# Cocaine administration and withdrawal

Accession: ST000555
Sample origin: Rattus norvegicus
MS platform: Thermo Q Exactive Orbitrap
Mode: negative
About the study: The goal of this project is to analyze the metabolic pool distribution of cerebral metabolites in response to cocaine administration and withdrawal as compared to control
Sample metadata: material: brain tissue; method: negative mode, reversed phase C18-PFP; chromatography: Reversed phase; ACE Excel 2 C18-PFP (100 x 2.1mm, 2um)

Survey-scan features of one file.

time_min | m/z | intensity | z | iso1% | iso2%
0.67 | 653.8 | 2.2e4 | - | - | -
0.67 | 343.0 | 2.2e4 | - | - | -
0.67 | 702.0 | 2.2e4 | - | - | -
0.67 | 937.7 | 2.1e4 | - | - | -
0.67 | 769.9 | 2.1e4 | - | - | -
0.67 | 699.7 | 2.1e4 | - | - | -
0.67 | 904.0 | 2.1e4 | - | - | -
0.67 | 890.7 | 2.1e4 | 1 | 88 | -
0.67 | 584.8 | 2.1e4 | - | - | -
0.67 | 959.8 | 2.1e4 | - | - | -
0.67 | 742.9 | 2.0e4 | - | - | -
0.67 | 231.1 | 1.9e4 | - | - | -
0.67 | 544.9 | 1.9e4 | - | - | -
0.67 | 747.9 | 1.9e4 | - | - | -
0.67 | 929.9 | 1.9e4 | - | - | -
0.67 | 639.0 | 1.7e4 | - | - | -
0.67 | 969.1 | 1.6e4 | - | - | -
0.67 | 480.9 | 1.6e4 | - | - | -
0.67 | 582.5 | 1.4e4 | - | - | -
0.67 | 982.9 | 1.3e4 | - | - | -
0.67 | 106.1 | 1.3e4 | - | - | -
0.68 | 402.9 | 4.0e4 | - | - | -
0.68 | 382.0 | 3.9e4 | - | - | -
0.68 | 123.1 | 3.9e4 | - | - | -
0.68 | 442.9 | 3.8e4 | - | - | -
0.68 | 321.1 | 3.8e4 | - | - | -
0.68 | 770.8 | 2.8e4 | - | - | -
0.68 | 285.0 | 2.7e4 | - | - | -
0.68 | 558.9 | 2.6e4 | - | - | -
0.68 | 116.1 | 2.6e4 | - | - | -
0.68 | 583.9 | 2.6e4 | - | - | -
0.68 | 312.1 | 2.4e4 | - | - | -
0.68 | 860.8 | 2.4e4 | - | - | -
0.68 | 564.0 | 2.4e4 | - | - | -
0.68 | 425.9 | 2.4e4 | - | - | -
0.68 | 808.7 | 2.3e4 | - | - | -
0.68 | 277.1 | 2.3e4 | - | - | -
0.68 | 861.7 | 2.3e4 | - | - | -
0.68 | 789.9 | 2.3e4 | - | - | -
0.68 | 228.1 | 2.3e4 | - | - | -
